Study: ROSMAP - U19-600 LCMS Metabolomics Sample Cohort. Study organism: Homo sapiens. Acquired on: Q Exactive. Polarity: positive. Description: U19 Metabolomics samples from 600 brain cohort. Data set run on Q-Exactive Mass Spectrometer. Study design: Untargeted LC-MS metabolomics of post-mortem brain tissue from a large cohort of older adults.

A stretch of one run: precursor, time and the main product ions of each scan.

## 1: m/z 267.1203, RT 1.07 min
267.1202/100
74.0607/18
120.0810/12
166.0863/9
137.0459/8
226.1005/7
198.8053/5
160.8735/5
52.9389/5

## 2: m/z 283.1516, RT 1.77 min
283.1515/100
164.9206/19
164.9301/7
265.1411/6
158.9608/6
92.0678/6
114.0667/6
224.8496/5
205.9357/5

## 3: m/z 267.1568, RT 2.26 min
267.1566/100
209.1169/3
149.0960/2
123.0808/2
183.1016/2
99.0445/2
109.0650/2
165.0908/2
167.1067/2
93.0704/2
95.0859/2
86.0970/2
85.0656/2
249.1113/1
81.0707/1
145.1012/1
247.8287/1
251.1269/1
69.0705/1
119.0870/1
107.0858/1
168.9523/1
135.0804/1
114.0667/1
105.0700/1
121.1013/1
149.8324/1
96.0005/1

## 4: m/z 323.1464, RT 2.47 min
323.1462/100
167.1062/7
307.1512/7
185.1172/5
305.1359/4
141.0564/4
86.0969/3
120.0427/3
129.8283/3
125.9313/3
95.0495/3
89.8856/3
60.0442/3

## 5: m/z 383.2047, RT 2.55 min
383.2038/100
365.1934/13
367.2079/8
140.0683/8
91.8870/7
102.0916/6
83.0496/5
141.9530/4
123.1170/4
243.1532/4
168.9233/4
222.9758/4
131.0859/4
93.8727/4
92.1070/4
68.0191/3
72.0814/3
57.0275/3
69.1007/3

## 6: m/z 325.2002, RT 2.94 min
325.1985/100
99.0444/20
109.0652/17
107.0859/17
123.0807/16
125.0963/16
71.0498/14
308.1955/13
127.0756/13
291.1953/12
181.1223/11
307.1519/11
145.1010/11
171.1492/11
85.0654/10
109.1016/10
133.1013/10
141.0910/9
151.1118/9
95.0497/8
163.1118/8
205.1221/8
119.0857/8
207.1376/8
154.1226/8
179.1068/7
99.0808/7
114.0666/7

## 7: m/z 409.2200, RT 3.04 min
409.2198/100
391.2098/11
91.8884/5
109.1015/4
99.0445/4
97.0653/4
125.0963/4
123.0809/4
133.1016/4
232.9378/3
399.2206/3
149.0963/3
209.1144/3

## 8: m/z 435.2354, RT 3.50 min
435.2354/100
90.9773/9
149.0235/8
105.9900/7
399.0119/7
100.0075/7
95.9618/7
272.2358/7
387.1176/6
116.0376/6
167.1075/6
64.8840/6
85.0914/6
102.9041/6
81.0834/6
109.1159/5
123.0807/5
105.0916/5
78.9031/5
76.1063/5
